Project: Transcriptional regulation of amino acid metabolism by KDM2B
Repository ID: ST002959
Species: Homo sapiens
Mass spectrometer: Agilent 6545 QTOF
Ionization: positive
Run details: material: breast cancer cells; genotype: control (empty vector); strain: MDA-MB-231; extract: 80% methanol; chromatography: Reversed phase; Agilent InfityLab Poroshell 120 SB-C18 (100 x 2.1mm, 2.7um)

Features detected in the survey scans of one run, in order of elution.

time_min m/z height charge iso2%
11.90 422.2377 1.6e5 - -
11.91 229.1429 3.0e5 - -
11.91 127.0387 1.9e5 - -
11.91 218.1744 1.5e5 - -
11.92 391.2699 8.5e5 1 -
11.92 374.2421 5.4e5 1 -
11.92 201.1478 3.0e5 - -
11.92 114.0913 2.9e5 - -
11.92 288.2158 2.8e5 - -
11.92 316.2471 2.4e5 - -
11.92 153.1270 1.7e5 - -
11.92 271.1897 1.6e5 - -
11.92 195.1376 1.5e5 - -
11.93 589.7764 7.7e5 2 -
11.93 215.1638 2.4e5 - -
11.93 235.1685 1.9e5 - -
11.95 163.0748 3.5e5 - -
11.95 598.2901 1.7e5 2 -
11.97 260.1847 2.9e5 - -
11.98 482.2348 1.1e6 1 3
11.99 340.2217 4.0e5 - -
11.99 331.2036 3.4e5 - -
11.99 522.2537 2.4e5 1 -
11.99 837.5304 1.8e5 1 -
11.99 419.7701 1.6e5 - -
12.01 231.1486 2.4e5 - -
12.02 213.1955 3.3e5 - -
12.02 185.1642 1.5e5 - -
12.04 246.2416 1.4e6 1 -
12.04 191.1058 3.8e5 - -
12.05 135.0802 1.1e6 - -
12.05 107.0492 8.8e5 - -
12.06 214.1794 1.1e6 1 -
12.06 104.1071 4.9e5 - -
12.06 996.5316 2.0e5 - -
12.06 996.3301 1.6e5 - -
12.08 253.1059 7.6e5 1 -
12.08 239.1270 5.7e5 1 -
12.08 822.8017 4.0e5 3 -
12.08 284.1851 3.1e5 - -
